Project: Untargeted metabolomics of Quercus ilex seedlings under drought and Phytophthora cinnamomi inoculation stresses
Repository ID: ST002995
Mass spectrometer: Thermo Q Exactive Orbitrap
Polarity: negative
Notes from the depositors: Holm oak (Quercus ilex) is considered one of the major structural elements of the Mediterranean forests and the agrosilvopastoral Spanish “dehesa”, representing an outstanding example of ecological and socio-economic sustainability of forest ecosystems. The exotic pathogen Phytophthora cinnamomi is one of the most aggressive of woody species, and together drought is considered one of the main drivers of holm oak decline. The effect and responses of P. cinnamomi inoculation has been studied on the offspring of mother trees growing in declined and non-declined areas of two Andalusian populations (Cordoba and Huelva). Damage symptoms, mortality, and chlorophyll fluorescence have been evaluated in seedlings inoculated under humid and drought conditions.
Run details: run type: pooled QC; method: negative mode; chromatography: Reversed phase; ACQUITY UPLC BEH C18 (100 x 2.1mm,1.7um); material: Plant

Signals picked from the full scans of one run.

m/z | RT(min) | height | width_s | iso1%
366.119 | 4.96 | 7.0e6 | 3 | 20
164.957 | 4.96 | 5.5e6 | 12 | -
481.171 | 4.96 | 2.9e6 | 3 | 28
78.959 | 4.96 | 2.8e6 | 7 | -
239.092 | 4.96 | 6.4e6 | 3 | 14
451.124 | 4.96 | 6.2e6 | 3 | 25
405.130 | 4.97 | 3.5e6 | 3 | 19
197.045 | 4.97 | 3.4e6 | 3 | 10
311.038 | 4.97 | 3.2e6 | 3 | 13
565.117 | 4.97 | 2.3e6 | 3 | 28
391.161 | 4.97 | 2.2e6 | 3 | 18
407.062 | 4.97 | 2.0e6 | 3 | 21
553.156 | 4.97 | 1.2e6 | 3 | 31
523.181 | 4.98 | 3.2e6 | 3 | 26
433.208 | 4.98 | 1.2e6 | 3 | -
257.103 | 4.98 | 1.2e6 | 3 | 17
539.176 | 4.98 | 5.3e6 | 3 | 26
361.140 | 4.98 | 1.3e6 | 2 | 22
305.030 | 4.98 | 1.3e6 | 3 | 14
521.187 | 4.98 | 8.0e5 | 3 | 24
100.933 | 4.99 | 3.3e6 | 2 | -
385.114 | 4.99 | 2.9e6 | 3 | 20
112.982 | 4.99 | 2.6e6 | 8 | -
125.024 | 4.99 | 2.1e6 | 220 | -
567.169 | 4.99 | 2.0e6 | 3 | 21
469.192 | 4.99 | 1.3e6 | 2 | 19
507.207 | 4.99 | 1.1e6 | 3 | 32
505.170 | 4.99 | 8.9e5 | 2 | 19
553.192 | 4.99 | 8.9e5 | 4 | 35
169.014 | 5.00 | 3.1e6 | 188 | -
583.185 | 5.00 | 2.8e6 | 3 | 26
539.059 | 5.00 | 1.8e6 | 3 | 22
427.182 | 5.00 | 1.6e6 | 3 | 22
161.024 | 5.00 | 1.6e6 | 3 | 12
509.069 | 5.00 | 9.9e5 | 3 | 24
555.075 | 5.00 | 5.4e6 | 3 | 25
507.169 | 5.00 | 4.3e6 | 3 | 19
491.154 | 5.00 | 3.1e6 | 3 | 24
477.059 | 5.00 | 2.1e6 | 3 | 25
525.218 | 5.00 | 1.7e6 | 3 | 25
813.188 | 5.00 | 9.4e5 | 2 | 46
613.192 | 5.01 | 4.1e6 | 3 | 35
469.075 | 5.01 | 3.8e6 | 3 | 20
429.153 | 5.01 | 1.6e6 | 3 | 22
485.091 | 5.01 | 9.1e5 | 2 | -
765.282 | 5.01 | 8.3e5 | 2 | 33
734.122 | 5.01 | 8.3e5 | 3 | 71
215.092 | 5.01 | 2.6e6 | 3 | 13
491.057 | 5.01 | 9.5e5 | 3 | 16
571.202 | 5.02 | 1.8e6 | 3 | 31
379.114 | 5.02 | 1.2e6 | 3 | 15
285.134 | 5.02 | 8.2e5 | 3 | -
525.197 | 5.02 | 2.9e6 | 3 | 32
130.944 | 5.02 | 1.3e6 | 6 | -
199.097 | 5.03 | 2.4e6 | 3 | 14
429.082 | 5.03 | 1.3e6 | 3 | 28
511.142 | 5.03 | 8.2e5 | 3 | 24
527.234 | 5.04 | 8.7e5 | 3 | 25
116.928 | 5.04 | 8.2e6 | 2 | -
551.151 | 5.04 | 1.0e6 | 3 | 25
420.093 | 5.04 | 1.0e6 | 3 | 26
385.186 | 5.04 | 8.2e5 | 3 | 25
483.163 | 5.05 | 7.9e6 | 3 | 22
433.208 | 5.05 | 7.7e6 | 3 | 22
421.163 | 5.05 | 6.2e6 | 3 | 22
164.957 | 5.05 | 4.8e6 | 3 | -
501.197 | 5.05 | 1.5e6 | 3 | 30
448.182 | 5.05 | 1.5e6 | 3 | 27
601.213 | 5.05 | 1.8e6 | 3 | 32
555.207 | 5.05 | 9.6e5 | 3 | 25
567.208 | 5.05 | 7.8e5 | 3 | 27
591.150 | 5.06 | 8.6e6 | 3 | 34
451.218 | 5.06 | 2.6e6 | 3 | 23
485.188 | 5.06 | 1.4e6 | 3 | 19
171.066 | 5.06 | 1.2e6 | 3 | -
293.101 | 5.06 | 7.9e5 | 3 | -
433.114 | 5.07 | 4.1e6 | 3 | 21
78.959 | 5.07 | 2.7e6 | 3 | -
116.928 | 5.08 | 9.0e6 | 2 | -
451.103 | 5.08 | 8.1e5 | 3 | 26
206.082 | 5.08 | 5.6e6 | 3 | 15
493.135 | 5.08 | 1.6e6 | 3 | 32
529.153 | 5.09 | 4.2e6 | 2 | 24
513.137 | 5.09 | 2.8e6 | 3 | 22
453.101 | 5.09 | 1.6e6 | 3 | 19
451.137 | 5.09 | 1.6e6 | 3 | 24
553.192 | 5.09 | 1.2e6 | 3 | 28
495.151 | 5.09 | 9.0e5 | 3 | 33
607.127 | 5.09 | 7.9e5 | 2 | 28
503.117 | 5.09 | 8.7e6 | 3 | 23
389.124 | 5.09 | 4.5e6 | 3 | 21
487.101 | 5.09 | 3.6e6 | 3 | 24
563.234 | 5.09 | 1.7e6 | 3 | 23
483.091 | 5.09 | 9.7e5 | 3 | 26
495.208 | 5.10 | 2.3e6 | 3 | 26
227.071 | 5.10 | 1.7e6 | 3 | 14
425.101 | 5.10 | 1.5e6 | 3 | 29
585.218 | 5.10 | 1.1e6 | 3 | 28
470.986 | 5.10 | 9.9e5 | 3 | -
627.229 | 5.10 | 3.1e6 | 3 | 33
581.223 | 5.10 | 1.4e6 | 3 | 39
201.113 | 5.10 | 1.1e6 | 4 | -
356.993 | 5.10 | 7.7e5 | 3 | -
625.140 | 5.11 | 1.3e6 | 3 | 25
401.181 | 5.11 | 2.2e6 | 3 | 22
465.103 | 5.11 | 1.9e6 | 3 | 31
619.047 | 5.12 | 7.4e6 | 3 | 59
301.119 | 5.12 | 5.6e6 | 3 | 17
503.211 | 5.12 | 2.0e6 | 3 | 26
441.161 | 5.12 | 1.4e6 | 3 | 21
182.082 | 5.12 | 9.6e5 | 3 | -
630.037 | 5.12 | 9.5e5 | 3 | 55
668.035 | 5.12 | 7.8e5 | 3 | 65
537.197 | 5.12 | 1.4e6 | 2 | 24
487.195 | 5.12 | 8.3e5 | 3 | 23
337.093 | 5.13 | 1.8e6 | 3 | 18
477.068 | 5.13 | 1.5e6 | 3 | 23
521.177 | 5.13 | 2.8e6 | 4 | 28
267.085 | 5.13 | 1.1e6 | 3 | 12
317.103 | 5.13 | 1.0e6 | 3 | 20
195.066 | 5.13 | 8.4e5 | 3 | -
427.181 | 5.14 | 1.6e6 | 3 | 18
303.051 | 5.15 | 9.4e6 | 3 | 16
164.957 | 5.15 | 5.7e6 | 4 | -
497.130 | 5.15 | 4.9e6 | 3 | 25
417.044 | 5.15 | 4.8e6 | 3 | 20
78.959 | 5.15 | 2.8e6 | 5 | -
611.122 | 5.15 | 1.8e6 | 3 | 26
555.075 | 5.15 | 1.1e6 | 3 | 28
233.043 | 5.15 | 8.9e5 | 3 | -
241.892 | 5.15 | 7.8e5 | 21 | -
441.082 | 5.15 | 4.2e6 | 3 | 23
553.213 | 5.15 | 3.5e6 | 3 | -
451.124 | 5.15 | 1.3e6 | 3 | 24
463.147 | 5.15 | 9.9e5 | 3 | 25
565.117 | 5.15 | 9.7e5 | 3 | 30
363.119 | 5.16 | 7.2e6 | 3 | 17
377.181 | 5.16 | 6.5e6 | 3 | 20
403.161 | 5.16 | 2.4e6 | 3 | 19
445.169 | 5.16 | 8.5e5 | 3 | 22
621.201 | 5.16 | 8.4e5 | 3 | 29
507.208 | 5.16 | 8.2e5 | 3 | 28
329.066 | 5.16 | 8.2e5 | 3 | 17
554.216 | 5.17 | 8.4e5 | 3 | -
581.223 | 5.18 | 1.2e6 | 3 | 30
371.134 | 5.18 | 9.6e5 | 3 | 19
409.135 | 5.18 | 5.1e6 | 3 | 20
119.050 | 5.18 | 1.3e6 | 3 | -
357.061 | 5.19 | 4.0e6 | 3 | 18
259.166 | 5.19 | 2.2e6 | 3 | 14
471.054 | 5.19 | 2.0e6 | 3 | 24
403.067 | 5.19 | 1.5e6 | 3 | 21
231.027 | 5.19 | 1.2e6 | 3 | 11
441.161 | 5.19 | 3.3e6 | 3 | 19
413.145 | 5.19 | 3.2e6 | 3 | 21
391.161 | 5.19 | 2.1e6 | 3 | 21
271.116 | 5.19 | 1.5e6 | 3 | -
597.218 | 5.19 | 8.7e5 | 3 | 30
301.105 | 5.19 | 8.5e5 | 2 | -
549.172 | 5.20 | 1.3e6 | 2 | 27
112.981 | 5.20 | 2.5e6 | 7 | -
391.103 | 5.20 | 9.6e5 | 3 | 18
617.113 | 5.20 | 8.6e5 | 3 | 31
447.151 | 5.21 | 1.2e6 | 3 | 24
511.239 | 5.21 | 1.0e6 | 3 | 26
186.113 | 5.21 | 7.4e6 | 3 | 9
427.182 | 5.21 | 1.7e6 | 3 | 17
361.140 | 5.21 | 1.5e6 | 3 | 20
477.103 | 5.21 | 1.2e6 | 3 | 22
305.160 | 5.21 | 1.1e6 | 3 | 17
505.096 | 5.21 | 1.0e6 | 3 | 25
201.113 | 5.22 | 9.6e6 | 3 | 11
495.151 | 5.22 | 1.0e6 | 3 | 31
269.100 | 5.22 | 9.0e5 | 3 | -
309.074 | 5.22 | 8.6e5 | 5 | -
327.108 | 5.22 | 8.0e5 | 3 | -
175.025 | 5.22 | 5.9e6 | 6 | 7
387.091 | 5.22 | 5.7e6 | 5 | 15
273.098 | 5.22 | 1.3e6 | 6 | 13
78.959 | 5.23 | 2.7e6 | 6 | -
393.155 | 5.23 | 2.6e6 | 5 | 22
289.083 | 5.23 | 1.4e6 | 3 | 19
415.124 | 5.23 | 4.1e6 | 3 | 20
449.109 | 5.23 | 1.5e6 | 3 | 25
387.060 | 5.23 | 1.2e6 | 3 | -
138.019 | 5.23 | 9.5e5 | 3 | -
605.165 | 5.23 | 8.5e5 | 3 | 27
216.928 | 5.24 | 1.1e6 | 35 | -
357.070 | 5.24 | 9.7e5 | 3 | 16
465.176 | 5.24 | 9.6e5 | 2 | 29
601.213 | 5.24 | 9.6e5 | 3 | 30
483.163 | 5.24 | 1.2e6 | 3 | 23
481.135 | 5.25 | 1.3e6 | 3 | 28
500.183 | 5.25 | 9.6e5 | 2 | -
577.060 | 5.26 | 8.4e5 | 3 | 23
591.133 | 5.26 | 6.1e6 | 2 | 27
605.185 | 5.26 | 1.5e6 | 2 | 34
547.070 | 5.26 | 1.2e6 | 3 | 28
387.166 | 5.27 | 3.6e6 | 3 | 19
423.179 | 5.27 | 2.5e6 | 3 | 24
